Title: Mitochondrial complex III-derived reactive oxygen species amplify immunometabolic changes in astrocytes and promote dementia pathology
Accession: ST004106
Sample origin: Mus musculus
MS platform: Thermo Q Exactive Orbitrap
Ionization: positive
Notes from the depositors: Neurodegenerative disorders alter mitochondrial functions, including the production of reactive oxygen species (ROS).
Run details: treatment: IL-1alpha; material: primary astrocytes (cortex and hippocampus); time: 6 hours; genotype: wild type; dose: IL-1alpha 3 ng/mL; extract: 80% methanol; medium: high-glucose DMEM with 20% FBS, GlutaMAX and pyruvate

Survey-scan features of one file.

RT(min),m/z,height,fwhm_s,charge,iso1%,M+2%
0.19,83.060,2.7e6,5,-,-,-
0.28,123.055,5.6e5,70,-,-,-
0.40,83.060,2.9e6,8,-,-,-
0.40,81.045,1.4e6,11,-,-,-
0.49,81.045,1.4e6,12,-,-,-
0.67,83.060,3.0e6,10,-,-,-
0.81,83.060,3.0e6,14,-,-,-
1.10,83.060,2.8e6,8,-,-,-
1.22,83.060,2.9e6,7,-,-,-
1.26,83.060,2.9e6,14,-,-,-
1.44,81.045,1.5e6,10,-,-,-
1.49,83.060,2.7e6,5,-,-,-
1.58,123.055,5.3e5,19,-,-,-
1.65,83.060,4.4e6,6,-,-,-
1.69,83.060,6.1e6,19,-,-,-
1.69,553.389,1.6e6,6,1,31,-
1.71,589.460,4.2e6,13,1,34,6
1.71,680.479,1.7e6,10,1,44,12
1.71,721.505,7.9e5,7,1,49,13
1.71,564.428,7.3e5,11,1,37,-
1.71,934.638,6.7e5,9,1,66,25
1.71,674.462,4.5e5,8,1,45,-
1.73,531.407,2.6e7,11,1,33,4
1.73,391.283,7.4e6,11,1,23,4
1.73,663.452,1.4e6,10,1,46,13
1.73,149.023,8.4e5,10,-,-,-
1.73,190.050,5.6e5,11,1,7,-
1.75,84.507,7.9e5,6,-,-,-
1.75,793.555,5.0e5,15,-,-,-
1.77,808.583,1.7e7,13,1,52,-
1.77,806.567,5.9e6,13,1,52,-
1.77,780.552,3.2e6,12,1,47,-
1.77,832.583,2.2e6,12,1,54,-
1.77,750.541,1.7e6,15,1,51,-
1.77,804.551,9.9e5,13,1,49,-
1.77,792.588,9.5e5,13,1,51,-
1.77,790.535,8.9e5,14,1,53,-
1.77,754.536,8.6e5,14,1,43,-
1.77,830.567,8.2e5,13,1,48,-
1.77,89.841,7.3e5,13,-,-,-
1.77,748.526,6.8e5,17,1,51,-
1.77,774.542,6.4e5,18,1,63,-
1.77,858.598,6.1e5,12,1,59,-
1.77,856.583,6.0e5,11,1,46,-
1.77,776.555,5.0e5,18,1,54,-
1.77,744.588,4.4e5,14,1,49,-
1.79,782.567,1.5e7,14,1,48,26
1.79,810.598,1.1e7,14,1,50,19
1.79,786.599,5.1e6,15,1,50,-
1.79,834.598,3.0e6,12,1,56,-
1.79,730.537,2.6e6,14,1,48,-
1.79,836.614,2.4e6,16,1,53,-
1.79,768.551,2.0e6,18,1,50,24
1.79,794.603,1.4e6,14,1,53,28
1.79,756.552,1.1e6,15,1,44,-
1.79,704.522,1.1e6,14,1,43,-
1.79,764.521,9.4e5,14,1,52,-
1.79,768.588,8.4e5,14,1,52,20
1.79,796.582,8.0e5,17,1,52,-
1.79,74.096,7.5e5,28,-,-,-
1.79,740.521,6.8e5,15,1,38,-
1.79,774.598,6.8e5,17,1,46,-
1.79,86.951,6.5e5,13,-,-,-
1.79,772.583,6.0e5,14,1,45,-
1.81,760.583,2.4e7,15,1,46,12
1.81,732.552,1.2e7,15,1,47,-
1.81,758.568,5.9e6,14,1,49,-
1.81,706.537,2.6e6,15,1,44,9
1.81,766.573,1.1e6,14,1,51,-
1.81,794.566,1.1e6,14,1,60,-
1.81,84.508,1.0e6,12,-,-,-
1.81,724.525,9.6e5,18,1,44,21
1.81,792.551,9.2e5,15,-,-,-
1.81,752.556,7.4e5,18,1,51,26
1.81,744.552,6.3e5,15,1,54,-
1.81,728.521,6.2e5,15,1,47,-
1.81,742.536,6.1e5,13,-,-,-
1.81,84.619,4.7e5,15,-,-,-
1.83,734.567,6.4e6,18,1,41,10
1.83,788.613,2.2e6,18,1,45,11
1.83,746.567,1.6e6,15,1,39,16
1.83,766.536,1.5e6,17,1,55,-
1.83,720.552,9.3e5,15,1,36,11
1.83,718.536,7.4e5,15,1,48,-
1.83,836.544,5.5e5,20,1,52,-
1.83,746.603,5.2e5,17,1,41,-
1.83,81.393,5.0e5,15,-,-,-
1.83,778.572,4.3e5,17,1,55,-
1.83,84.506,4.1e5,12,-,-,-
1.85,904.589,6.8e5,19,1,59,25
1.85,838.558,5.0e5,19,1,51,-
1.87,432.237,6.3e5,15,1,26,-
1.89,473.264,5.7e5,14,1,28,-
1.89,415.211,5.5e5,17,1,25,-
1.89,729.589,5.0e5,15,1,59,-
1.89,812.544,4.9e5,17,1,44,25
1.91,703.573,3.6e6,19,1,44,13
1.91,414.284,3.0e6,17,1,26,4
1.91,397.258,9.2e5,17,1,26,-
1.93,731.605,1.0e6,22,1,50,13
1.93,701.558,9.8e5,15,1,35,-
1.93,267.122,7.6e5,17,1,20,-
1.95,341.195,1.2e6,19,1,20,-
1.95,285.133,5.7e5,18,1,21,-
2.03,291.180,5.8e5,11,1,13,-
2.09,564.358,4.9e5,16,1,27,-
2.09,251.185,4.6e5,10,1,10,-
2.09,448.341,4.3e5,22,1,33,-
2.11,230.211,6.4e5,13,1,16,-
2.13,508.376,3.9e5,25,-,-,-
2.15,426.357,2.1e6,23,1,29,-
2.17,524.371,3.8e6,24,1,30,6
2.17,544.339,1.0e6,22,-,-,-
2.17,332.330,6.1e5,27,-,-,-
2.17,480.344,5.2e5,26,1,27,-
2.17,546.354,4.5e5,23,-,-,-
2.19,522.355,2.8e6,24,1,32,-
2.19,400.341,2.4e6,23,1,25,-
2.19,520.334,6.5e5,16,1,25,-
2.19,476.306,6.0e5,15,1,22,-
2.21,83.060,6.1e6,22,-,-,-
2.25,398.326,1.2e6,20,1,29,-
2.25,432.280,5.0e5,13,1,22,-
2.27,496.339,7.0e6,23,1,27,5
2.27,388.253,4.2e5,11,1,18,-
2.27,502.292,4.1e5,21,1,32,-
2.29,494.323,8.1e5,21,1,27,-
2.29,372.310,8.1e5,19,1,22,-
2.31,300.289,5.9e5,27,1,22,-
2.31,518.321,3.9e5,23,-,-,-
2.33,370.295,4.2e5,20,1,20,-
2.35,83.060,5.7e6,5,-,-,-
2.35,344.227,4.6e5,11,1,13,-
2.39,300.201,5.0e5,11,1,13,-
2.48,83.060,5.7e6,10,-,-,-
2.50,256.175,4.3e5,10,1,11,-
2.52,83.060,5.6e6,8,-,-,-
2.52,239.148,6.2e5,11,1,10,-
2.65,114.091,1.5e6,318,1,8,-
2.65,195.122,1.4e6,10,1,8,-
2.88,267.145,9.5e5,10,1,14,-
2.91,83.060,4.9e6,24,-,-,-
2.91,244.190,2.0e6,6,1,14,-
2.91,226.180,1.3e6,6,1,13,-
2.91,151.096,1.1e6,5,1,6,-
2.91,266.172,6.0e5,6,1,15,-
2.91,302.243,4.6e5,6,1,13,-
3.04,79.021,3.3e6,4,-,-,-
3.10,81.017,1.4e6,5,-,-,-
3.21,79.021,5.1e7,5,-,-,-
3.21,157.035,4.2e5,17,-,-,-
3.23,202.038,4.1e5,22,1,11,-
3.25,80.020,4.9e5,22,-,-,-
3.27,79.021,5.8e7,17,1,0,5
3.27,120.048,3.3e6,26,1,5,5
3.27,80.024,1.3e6,15,1,12,5
3.38,123.055,1.3e7,21,1,7,-
3.57,83.060,3.7e6,7,-,-,-
3.57,81.045,1.5e6,113,-,-,-
3.70,83.060,4.0e6,11,-,-,-
3.75,79.021,1.0e7,20,-,-,-
3.84,83.060,4.1e6,5,-,-,-
4.06,81.045,1.5e6,27,-,-,-
4.19,170.081,1.3e7,18,1,9,1
4.19,152.070,1.1e6,18,1,9,-
4.23,83.060,4.6e6,9,-,-,-
4.34,83.060,4.2e6,5,-,-,-
4.45,355.063,1.1e6,20,1,23,4
4.47,124.087,8.8e5,215,-,-,-
4.52,246.170,1.9e6,26,1,13,-
4.54,83.060,4.0e6,30,-,-,-
4.54,247.166,7.0e5,194,-,-,-
4.74,130.159,2.7e6,24,1,8,-
4.76,81.045,1.4e6,20,-,-,-
4.96,83.060,3.7e6,12,-,-,-
5.07,98.071,7.0e5,137,-,-,-
5.16,232.154,3.3e6,17,1,11,1
5.27,79.021,1.0e6,93,-,-,-
5.45,136.062,2.2e6,17,1,6,-
5.58,83.060,3.8e6,17,-,-,-
5.64,210.133,1.2e6,14,1,9,-
5.73,114.066,2.3e7,14,1,5,-
5.73,227.125,1.3e6,10,1,9,-
5.73,136.048,9.1e5,14,1,5,-
5.75,172.119,1.2e6,16,1,6,-
5.82,81.045,1.4e6,114,-,-,-
5.88,83.060,4.0e6,7,-,-,-
5.90,146.117,1.3e6,21,1,9,-
5.97,218.138,7.9e6,14,1,11,1
6.03,83.060,4.2e6,12,-,-,-
6.03,158.117,3.1e6,14,1,8,-
6.16,189.073,2.4e6,14,1,6,1
6.25,165.051,9.6e6,80,-,-,-
6.33,137.046,2.8e6,16,1,6,-
6.36,159.028,8.0e5,14,1,5,-
6.42,184.056,9.5e5,17,-,-,-
6.42,247.003,4.8e5,98,-,-,-
6.44,225.083,6.0e5,17,1,13,14
6.59,144.102,1.2e6,11,1,8,-
6.61,262.164,1.2e6,12,1,12,-
6.63,311.084,5.4e5,17,-,-,-
6.65,83.060,4.6e6,6,-,-,-
6.70,289.103,1.7e6,16,1,20,14
6.70,207.112,1.1e6,14,1,13,-
6.70,118.065,6.7e5,9,1,9,5
6.70,518.213,5.1e5,11,1,44,15
6.70,144.081,4.9e5,12,1,8,-
6.70,394.160,4.0e5,11,1,31,14
6.72,166.086,7.5e7,14,1,10,-
6.72,120.081,1.9e7,14,1,9,-
6.72,190.086,4.6e5,14,1,12,-
6.72,210.050,4.4e5,17,1,12,-
6.76,86.096,5.4e5,4,-,-,-
6.78,133.105,7.9e5,4,-,-,-
6.82,86.096,3.2e6,5,-,-,-
6.90,132.096,7.3e5,15,-,-,-
6.92,204.123,6.2e7,16,1,10,1
6.92,173.128,1.9e6,13,1,9,-
6.92,106.086,1.3e6,13,1,5,-
6.94,132.102,9.9e7,13,1,0,-
6.94,86.096,8.1e6,7,1,6,-
6.94,133.105,7.0e6,15,1,3,-
6.94,124.024,5.9e5,89,-,-,-
6.94,416.260,5.9e5,11,1,30,13
6.96,255.118,2.8e6,16,1,14,15
6.96,119.089,1.0e6,6,-,-,-
6.96,345.186,8.7e5,12,1,26,10
6.96,130.086,5.6e5,18,1,7,21
6.96,326.192,4.8e5,11,1,24,15
7.00,83.060,5.0e6,18,-,-,-
7.04,83.060,4.3e6,5,-,-,-
7.06,79.021,5.4e5,22,-,-,-
7.06,118.081,4.0e5,9,-,-,-
7.08,176.139,7.3e6,12,1,8,1
7.10,118.086,6.4e7,15,1,0,-
7.10,119.089,3.6e6,15,1,2,-
7.10,140.068,7.9e5,14,1,5,-
7.15,220.117,5.0e6,12,1,10,1
7.15,242.099,7.9e5,17,1,11,-
7.15,118.090,4.7e5,12,1,13,63
7.17,118.082,4.0e5,9,-,-,-
7.17,118.090,3.9e5,14,1,16,-
7.19,137.046,1.2e6,10,1,6,-
7.21,315.165,4.2e5,11,1,12,-
7.23,291.069,1.1e6,14,1,10,-
7.23,269.087,4.6e5,15,1,10,-
7.23,307.043,4.0e5,12,1,10,-
7.27,132.106,6.3e5,12,-,-,-
7.29,198.087,3.5e6,11,1,8,-
7.29,248.149,2.1e6,14,1,12,-
7.29,277.100,9.3e5,39,1,17,2
7.31,132.102,8.9e7,15,1,0,-
7.31,86.096,8.7e6,15,1,5,-
7.31,133.105,6.3e6,15,1,3,-
7.31,345.186,7.0e5,11,1,24,11
7.31,144.982,5.9e5,6,-,-,-
7.31,416.260,5.1e5,11,1,28,11
7.31,326.192,4.3e5,11,1,22,12
7.33,83.060,3.8e6,12,-,-,-
7.41,162.076,9.3e5,14,1,7,-
7.45,79.021,4.5e5,143,-,-,-
7.48,205.055,6.4e5,13,1,10,12
7.62,83.060,3.9e6,14,-,-,-
7.66,287.087,4.2e5,16,1,18,14
7.69,205.097,7.6e6,15,1,12,1
7.69,188.070,3.5e6,15,1,11,-
7.73,204.134,7.3e5,15,1,8,-
7.75,150.058,2.1e7,13,1,0,5
7.75,83.060,4.1e6,18,-,-,-
7.75,133.032,2.9e6,13,1,5,4
7.75,232.048,1.2e6,15,1,10,14
7.75,151.061,1.1e6,13,1,7,5
7.75,104.053,6.3e5,14,1,4,5
7.75,254.030,5.3e5,16,1,12,17
7.77,114.091,8.9e5,60,-,-,-
8.00,236.038,9.6e5,17,1,11,16
8.00,104.070,7.0e5,76,-,-,-
8.00,203.139,6.1e5,12,1,9,-
8.02,83.060,3.7e6,4,-,-,-
8.21,83.060,3.8e6,27,-,-,-
8.23,72.081,2.0e6,6,-,-,-
8.25,263.085,9.3e5,16,1,14,15
8.27,241.103,2.2e6,15,1,13,15
8.27,159.113,5.5e5,12,1,8,-
8.29,118.086,4.6e7,15,1,0,1
8.29,119.089,2.7e6,15,1,2,-
8.29,72.081,2.3e6,9,1,5,-
8.33,170.092,2.0e6,15,1,9,-
8.35,116.070,2.5e7,14,1,0,-
8.37,117.074,1.5e6,12,1,5,-
8.37,239.087,8.5e5,14,1,11,14
8.43,104.107,2.3e6,5,-,-,-
8.50,183.061,1.2e6,230,-,-,-
8.54,206.077,9.0e6,228,1,11,15
8.56,104.107,1.7e7,5,-,-,-
8.56,265.051,4.6e5,59,1,30,28
8.62,206.027,8.7e5,133,-,-,-
8.62,223.041,6.9e5,35,1,25,28
8.69,247.003,4.7e5,24,-,-,-
8.71,83.060,3.8e6,25,-,-,-
8.71,95.060,4.3e5,45,-,-,-
8.77,114.091,9.3e5,123,-,-,-
8.79,162.112,2.6e7,11,1,8,1
8.79,146.117,3.7e6,11,1,8,-
8.79,160.133,3.2e6,10,1,9,-
8.81,189.087,5.2e5,12,1,9,-
8.85,105.104,4.3e5,5,1,9,-
8.89,104.107,1.6e8,6,1,6,-
8.91,165.051,1.9e7,151,1,4,14
8.91,166.051,2.1e6,178,1,11,-
8.91,105.104,6.1e5,7,1,6,-
8.91,243.183,4.7e5,7,1,15,38
8.93,263.061,3.1e6,22,1,13,14
8.93,104.111,1.4e6,9,-,-,-
8.93,124.024,8.8e5,118,-,-,-
8.93,144.982,7.6e5,19,-,-,-
8.93,384.113,7.3e5,13,1,27,12
8.93,104.104,5.6e5,10,-,-,-
8.93,123.044,5.6e5,16,1,10,-
8.93,307.062,4.7e5,27,1,29,-
8.95,182.081,2.4e7,16,1,10,-
8.95,136.075,2.4e6,16,1,8,-
8.95,305.098,1.1e6,17,1,20,14
8.95,104.103,9.4e5,6,-,-,-
8.95,104.112,5.9e5,7,-,-,-
8.99,265.111,2.1e6,27,1,14,-
8.99,184.045,7.2e5,86,-,-,-
9.02,225.072,2.5e6,128,-,-,-
9.08,139.050,4.4e5,13,1,9,-
9.16,170.092,1.9e6,14,1,9,-
9.20,165.051,1.5e7,28,-,-,-
9.22,176.139,3.9e5,38,1,8,-
9.27,175.107,1.0e6,13,1,7,-
9.31,118.086,9.4e6,40,1,5,-
9.31,162.076,4.6e5,5,-,-,-
9.33,83.060,3.6e6,24,-,-,-
9.33,132.102,1.4e6,49,-,-,-
9.33,199.001,7.8e5,5,-,-,-
9.33,114.066,5.0e5,5,-,-,-
9.37,218.113,3.9e6,11,1,9,-
9.37,265.076,1.0e6,18,1,15,14
9.37,205.068,6.6e5,14,-,-,-
9.37,240.095,6.1e5,10,1,10,-
9.46,130.086,1.4e6,15,1,6,-
9.57,104.070,1.9e6,32,1,4,-
9.59,152.047,4.5e5,39,1,6,41
9.61,264.062,5.6e5,15,-,-,-
9.61,285.042,4.8e5,13,1,15,14
9.65,229.118,5.8e5,18,1,12,-
9.67,263.061,3.9e6,15,-,-,-
9.67,234.077,8.8e5,9,1,8,5
9.67,105.042,6.0e5,239,-,-,-
9.67,265.058,5.0e5,16,1,7,-
9.71,132.065,2.7e6,5,-,-,-
9.71,304.087,4.7e5,16,1,21,13
9.73,230.575,7.8e5,13,2,28,-
9.73,175.119,7.1e5,6,-,-,-
9.73,147.113,4.3e5,6,-,-,-
9.75,280.091,4.4e7,24,1,9,1
9.75,136.061,5.8e5,28,-,-,-
9.79,408.631,5.4e5,14,1,39,-
9.79,520.163,4.2e5,17,-,-,-
9.83,537.194,1.9e7,10,1,18,4
9.83,783.299,1.2e6,7,2,81,-
9.83,553.168,1.1e6,8,1,15,16
9.83,316.162,1.1e6,8,1,10,-
9.83,336.087,4.2e5,13,-,-,-
9.85,258.110,2.9e8,13,1,9,1
9.85,526.197,3.2e7,7,2,50,-
9.85,515.212,1.1e7,7,1,18,3
9.85,654.748,8.2e6,7,2,61,-
9.85,389.179,7.6e6,14,1,13,3
9.85,132.066,5.6e6,8,1,5,-
9.85,397.645,5.4e6,13,2,38,-
9.85,269.094,4.5e6,18,2,28,-
9.85,794.296,2.5e6,7,1,26,7
9.85,340.100,1.8e6,17,-,-,-
9.85,668.264,1.3e6,11,1,25,-
9.85,259.107,1.0e6,13,-,-,-
9.85,665.745,8.5e5,6,1,17,-
9.85,280.079,6.7e5,17,-,-,-
9.85,184.073,6.2e5,11,-,-,-
9.85,270.092,6.1e5,12,2,20,-
9.85,646.281,5.4e5,8,1,22,-
9.85,124.999,4.6e5,10,-,-,-
9.85,362.083,4.5e5,14,-,-,-
9.87,83.060,7.3e6,21,-,-,-
9.87,463.180,4.1e6,11,2,49,-
9.87,104.107,3.6e6,9,1,4,-
9.87,132.071,1.3e6,6,-,-,-
9.87,95.060,5.6e5,7,-,-,-
9.89,81.045,1.4e6,182,1,7,-
9.89,156.076,1.0e6,4,-,-,-
9.89,190.129,4.7e5,9,-,-,-
9.91,132.066,5.6e6,12,1,5,-
9.91,247.128,4.8e5,13,-,-,-
9.91,528.715,4.1e5,9,2,65,-
9.93,133.074,2.7e6,7,1,6,-
9.93,334.629,9.1e5,13,2,38,-
9.93,400.163,8.6e5,9,2,50,-
